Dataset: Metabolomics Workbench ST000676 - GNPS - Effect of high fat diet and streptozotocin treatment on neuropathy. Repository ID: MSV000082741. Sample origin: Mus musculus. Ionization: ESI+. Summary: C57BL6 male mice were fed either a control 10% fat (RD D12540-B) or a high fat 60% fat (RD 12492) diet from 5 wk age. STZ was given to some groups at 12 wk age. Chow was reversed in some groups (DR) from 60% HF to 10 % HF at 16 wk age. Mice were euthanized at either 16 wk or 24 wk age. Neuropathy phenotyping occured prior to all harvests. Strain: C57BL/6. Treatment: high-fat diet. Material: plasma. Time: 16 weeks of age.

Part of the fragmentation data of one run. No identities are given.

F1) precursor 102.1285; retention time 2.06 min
Tall (>50%): m/z 60.0471, 102.1278
Medium (10-50%): m/z 60.0833

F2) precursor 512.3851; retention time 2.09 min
Tall (>50%): m/z 184.0729, 494.3501
Medium (10-50%): m/z 104.1068, 185.0758, 186.0769, 456.1366
Short (<10%): m/z 105.1109, 329.2939, 455.1419, 510.7239

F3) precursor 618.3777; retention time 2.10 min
Tall (>50%): m/z 618.3766
Medium (10-50%): m/z 88.1131
Short (<10%): m/z 119.0847, 531.2729, 616.4113

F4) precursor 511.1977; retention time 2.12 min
Tall (>50%): m/z 511.1978
Medium (10-50%): m/z 184.0734, 185.0759, 455.1363, 493.3481
Short (<10%): m/z 104.1083, 105.1116, 124.9998, 328.2917

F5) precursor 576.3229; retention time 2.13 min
Tall (>50%): m/z 576.3246
Medium (10-50%): m/z 88.1133, 119.0860, 531.2727
Short (<10%): m/z 133.0652, 263.1278, 307.1193, 397.2010, 411.1805, 574.4879

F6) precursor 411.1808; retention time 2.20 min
Tall (>50%): m/z 411.1793
Medium (10-50%): m/z 133.0648, 296.1892, 304.6931, 310.1711, 351.2198, 351.2343
Short (<10%): m/z 215.1144, 243.0985, 308.1504

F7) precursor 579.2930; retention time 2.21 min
Tall (>50%): m/z 301.1394
Medium (10-50%): m/z 301.2095, 579.2850

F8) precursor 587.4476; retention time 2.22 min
Tall (>50%): m/z 59.0626, 301.1432, 429.2592, 531.1128
Medium (10-50%): m/z 58.0665, 101.1039, 428.7517, 529.3691, 557.3680, 585.5811

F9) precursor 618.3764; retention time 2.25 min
Tall (>50%): m/z 618.3774
Medium (10-50%): m/z 88.1131
Short (<10%): m/z 397.2060, 531.2785, 558.4504, 559.1631, 577.4175, 616.4047

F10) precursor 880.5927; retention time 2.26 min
Tall (>50%): m/z 531.2700, 548.2970, 820.5585
Medium (10-50%): m/z 350.3215, 546.3532
Short (<10%): m/z 333.2997, 397.1951, 547.3595, 623.3389, 624.3447

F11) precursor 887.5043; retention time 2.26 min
Tall (>50%): m/z 399.3055
Medium (10-50%): m/z 546.3510, 846.6132
Short (<10%): m/z 356.2837, 547.3499, 562.3228, 827.5480, 828.4775, 869.5236, 869.5480

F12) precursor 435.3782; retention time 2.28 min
Tall (>50%): m/z 435.3782
Medium (10-50%): m/z 59.0627, 229.0023
Short (<10%): m/z 147.0171, 165.0294, 183.0381, 347.2959, 377.2570, 379.0948, 379.1120

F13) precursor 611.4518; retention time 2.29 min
Tall (>50%): m/z 524.3701
Medium (10-50%): m/z 184.0727, 295.1941, 551.4345
Short (<10%): m/z 313.2013, 355.2171, 506.3572

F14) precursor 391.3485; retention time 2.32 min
Tall (>50%): m/z 149.0232
Medium (10-50%): m/z 167.0334, 391.3512
Short (<10%): m/z 59.0632, 71.0871, 113.1343, 121.0309, 261.1503, 279.1581

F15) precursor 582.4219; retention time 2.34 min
Tall (>50%): m/z 524.3692
Medium (10-50%): m/z 184.0733, 582.4238
Short (<10%): m/z 104.1075, 506.3604

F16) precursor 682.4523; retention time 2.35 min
Tall (>50%): m/z 554.3315, 622.3394
Medium (10-50%): m/z 104.1078, 682.4553
Short (<10%): m/z 459.2192, 524.3741, 543.3410, 554.8361, 562.3162, 605.1913

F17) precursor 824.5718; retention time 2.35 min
Tall (>50%): m/z 546.3544, 824.5730
Medium (10-50%): m/z 465.2335, 487.2818
Short (<10%): m/z 524.3760, 568.3331

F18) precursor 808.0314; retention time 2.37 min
Tall (>50%): m/z 546.3529
Medium (10-50%): m/z 487.2777, 547.3529, 808.0338
Short (<10%): m/z 104.1075

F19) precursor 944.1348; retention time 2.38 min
Tall (>50%): m/z 944.1330
Medium (10-50%): m/z 546.3516, 816.0267
Short (<10%): m/z 104.1095, 487.2846, 488.2867, 547.3694, 562.3318, 816.5203, 840.5222

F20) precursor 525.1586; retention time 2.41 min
Tall (>50%): m/z 184.0728, 507.3625
Medium (10-50%): m/z 104.1076, 105.1108, 125.0000, 185.0757, 342.3083
Short (<10%): m/z 86.0977, 258.1101, 448.2893

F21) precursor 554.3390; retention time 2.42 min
Tall (>50%): m/z 546.3513, 554.3342
Medium (10-50%): m/z 104.1071, 377.0918, 487.2749, 496.3342, 503.2566, 537.1907
Short (<10%): m/z 203.0106, 547.3662

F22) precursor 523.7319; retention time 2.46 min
Tall (>50%): m/z 184.0726, 506.3594
Medium (10-50%): m/z 104.1076, 341.3050
Short (<10%): m/z 86.0978, 125.0000, 166.0625, 258.1102, 447.2869

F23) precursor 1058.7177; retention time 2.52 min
Tall (>50%): m/z 1058.7135
Medium (10-50%): m/z 524.3688, 546.3518, 1047.7333
Short (<10%): m/z 525.3693, 547.3480, 562.3231, 997.5344, 1048.7191, 1048.7548

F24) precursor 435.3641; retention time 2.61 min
Tall (>50%): m/z 239.1492, 435.3622
Medium (10-50%): m/z 133.0862, 177.1115, 183.0408, 229.0006, 375.2379, 417.3482
Short (<10%): m/z 165.0448, 379.1248

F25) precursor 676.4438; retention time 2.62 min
Tall (>50%): m/z 616.1757
Medium (10-50%): m/z 676.4497
Short (<10%): m/z 184.0726, 557.1636

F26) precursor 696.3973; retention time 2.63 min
Tall (>50%): m/z 59.0629, 637.3034
Medium (10-50%): m/z 581.2409
Short (<10%): m/z 60.0657, 525.1744, 581.5439, 636.1661, 694.1415

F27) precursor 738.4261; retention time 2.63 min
Tall (>50%): m/z 738.4163
Medium (10-50%): m/z 102.1280, 637.3002
Short (<10%): m/z 101.1076, 102.0912, 525.1841, 581.2418

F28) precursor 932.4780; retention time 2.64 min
Tall (>50%): m/z 637.3051, 654.3317
Medium (10-50%): m/z 932.4870
Short (<10%): m/z 279.1603, 581.2433

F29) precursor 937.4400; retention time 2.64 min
Tall (>50%): m/z 659.2868, 937.4401
Medium (10-50%): m/z 301.1408
Short (<10%): m/z 637.3018

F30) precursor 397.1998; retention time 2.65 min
Tall (>50%): m/z 119.0851
Medium (10-50%): m/z 133.0627, 135.0799, 263.1282, 315.2269, 356.2159, 380.2542
Short (<10%): m/z 107.0885, 119.0312, 379.2924

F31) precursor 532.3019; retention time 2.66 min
Tall (>50%): m/z 119.0858
Medium (10-50%): m/z 120.0897, 133.0642, 263.1284, 398.2028, 412.1798
Short (<10%): m/z 134.0685, 264.1316, 307.1192, 397.2008

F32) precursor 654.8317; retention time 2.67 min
Tall (>50%): m/z 581.2409, 637.3033, 638.3066
Medium (10-50%): m/z 525.1795, 582.2452
Short (<10%): m/z 337.0236, 393.0859, 469.1174, 526.1833, 654.8281

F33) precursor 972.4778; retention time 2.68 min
Tall (>50%): m/z 637.3033, 654.3303
Medium (10-50%): m/z 581.2412, 638.3110, 972.4786
Short (<10%): m/z 525.1750, 582.2451, 655.3348

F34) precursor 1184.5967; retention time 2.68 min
Tall (>50%): m/z 531.2734
Medium (10-50%): m/z 548.2997, 1184.5967
Short (<10%): m/z 397.2006, 411.1775, 637.3052, 654.3264

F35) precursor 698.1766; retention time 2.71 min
Tall (>50%): m/z 638.3058
Medium (10-50%): m/z 582.2448, 637.2994, 638.1593
Short (<10%): m/z 525.1838, 526.1857, 581.2371, 594.1719, 698.1788

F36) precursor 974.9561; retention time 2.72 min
Tall (>50%): m/z 637.3041, 659.2869, 974.9590
Medium (10-50%): m/z 638.3091, 654.3303
Short (<10%): m/z 581.2397, 639.3118, 655.3383, 660.2869, 966.4472

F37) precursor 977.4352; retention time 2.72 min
Tall (>50%): m/z 659.2844, 977.4328
Medium (10-50%): m/z 660.2877
Short (<10%): m/z 638.3045

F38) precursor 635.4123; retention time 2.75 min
Tall (>50%): m/z 553.2505
Medium (10-50%): m/z 184.0738, 532.2732, 618.1681, 618.1930
Short (<10%): m/z 493.2216, 573.1660, 591.2122, 616.1939, 618.4510

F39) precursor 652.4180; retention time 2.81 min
Tall (>50%): m/z 652.4189
Medium (10-50%): m/z 184.0724, 635.2876
Short (<10%): m/z 149.0234, 205.0845, 279.1591, 374.3005, 570.2360, 579.2207, 616.1719

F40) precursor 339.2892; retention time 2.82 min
Tall (>50%): m/z 339.2923
Medium (10-50%): m/z 256.9651
Short (<10%): m/z 59.0647, 60.0649, 97.1026, 114.9599, 158.9962, 219.0180, 227.0909, 265.2556

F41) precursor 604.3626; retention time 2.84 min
Tall (>50%): m/z 604.3594
Medium (10-50%): m/z 325.2710, 326.2750, 531.2764
Short (<10%): m/z 74.0977, 119.0860, 441.3225, 531.2980, 546.3416, 587.3758

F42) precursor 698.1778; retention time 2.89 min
Tall (>50%): m/z 638.1567, 698.1753
Medium (10-50%): m/z 521.1370, 594.1664, 656.1645
Short (<10%): m/z 582.2448, 638.3066

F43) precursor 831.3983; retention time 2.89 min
Tall (>50%): m/z 553.2542
Medium (10-50%): m/z 831.4108
Short (<10%): m/z 301.1414

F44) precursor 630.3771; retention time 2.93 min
Tall (>50%): m/z 630.3763
Medium (10-50%): m/z 100.1122, 531.2687
Short (<10%): m/z 119.0839, 235.1426, 263.1261, 307.1213, 397.2082, 397.2268, 411.1767

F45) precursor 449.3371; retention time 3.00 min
Tall (>50%): m/z 449.3334
Medium (10-50%): m/z 59.0627
Short (<10%): m/z 59.0847, 171.1441, 414.3517, 432.2999

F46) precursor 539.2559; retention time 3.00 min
Tall (>50%): m/z 539.2548
Medium (10-50%): m/z 159.0807
Short (<10%): m/z 107.0493, 175.0150, 184.0748, 231.0771, 253.1208, 261.1075, 477.2451, 483.1911

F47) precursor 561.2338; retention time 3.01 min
Tall (>50%): m/z 561.2382
Short (<10%): m/z 113.1001, 283.1170, 283.2215, 420.3592, 501.2686, 501.3617, 502.3038, 543.4778

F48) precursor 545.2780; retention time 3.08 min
Tall (>50%): m/z 435.1660, 545.2776
Medium (10-50%): m/z 183.0403, 229.0025
Short (<10%): m/z 165.0305, 379.1067

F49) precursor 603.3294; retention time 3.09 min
Tall (>50%): m/z 603.3273
Medium (10-50%): m/z 435.1639
Short (<10%): m/z 59.0639, 184.0738, 325.2552, 435.1880, 541.2327, 543.3561, 562.2940, 586.4697

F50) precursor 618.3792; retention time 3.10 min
Tall (>50%): m/z 618.3785
Medium (10-50%): m/z 88.1131, 559.1706
Short (<10%): m/z 397.1857, 435.1588, 435.1758, 455.3434, 500.1458, 531.2704, 558.1690

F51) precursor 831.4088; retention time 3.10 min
Tall (>50%): m/z 553.2520
Medium (10-50%): m/z 301.1428, 831.4024
Short (<10%): m/z 184.0750, 813.5596

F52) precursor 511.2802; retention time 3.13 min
Tall (>50%): m/z 511.2835
Medium (10-50%): m/z 142.9385
Short (<10%): m/z 184.0683, 184.0781, 434.3369, 476.2250, 493.3433, 494.2169, 494.2412, 494.4199

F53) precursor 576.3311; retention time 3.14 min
Tall (>50%): m/z 280.1614, 531.2743
Medium (10-50%): m/z 119.0845, 149.0238, 205.0882, 243.0963, 263.1220, 279.1598, 397.2026, 411.1754

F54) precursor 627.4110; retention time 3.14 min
Tall (>50%): m/z 219.1732
Short (<10%): m/z 59.0624, 222.8791, 301.1378, 349.0565, 349.1620, 349.2997, 565.2573, 610.3774, 610.4055

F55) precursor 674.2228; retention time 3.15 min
Tall (>50%): m/z 614.1807, 616.1747
Medium (10-50%): m/z 674.2277
Short (<10%): m/z 329.2403, 330.2479, 638.1454

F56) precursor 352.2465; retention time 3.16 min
Tall (>50%): m/z 74.0975, 352.2451
Medium (10-50%): m/z 59.0625
Short (<10%): m/z 88.1165, 201.0565, 278.2687, 279.0910, 317.1576, 335.1713, 335.2841

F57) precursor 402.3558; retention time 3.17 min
Tall (>50%): m/z 402.3560
Medium (10-50%): m/z 174.1477, 269.2473, 301.1449
Short (<10%): m/z 321.2780, 324.2394, 384.3336, 385.1752, 385.3179, 385.3420

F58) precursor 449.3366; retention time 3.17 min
Tall (>50%): m/z 367.2826, 449.3370
Medium (10-50%): m/z 59.0628, 389.2605
Short (<10%): m/z 104.9906, 315.2267, 405.2547

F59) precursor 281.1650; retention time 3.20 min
Tall (>50%): m/z 149.0230, 150.0265, 151.0273
Medium (10-50%): m/z 207.0905, 281.1636
Short (<10%): m/z 121.0285, 122.0329, 123.0358, 205.0839, 206.0912

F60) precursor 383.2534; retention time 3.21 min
Tall (>50%): m/z 323.2252, 383.2536
Short (<10%): m/z 301.1417, 324.2307, 341.2333
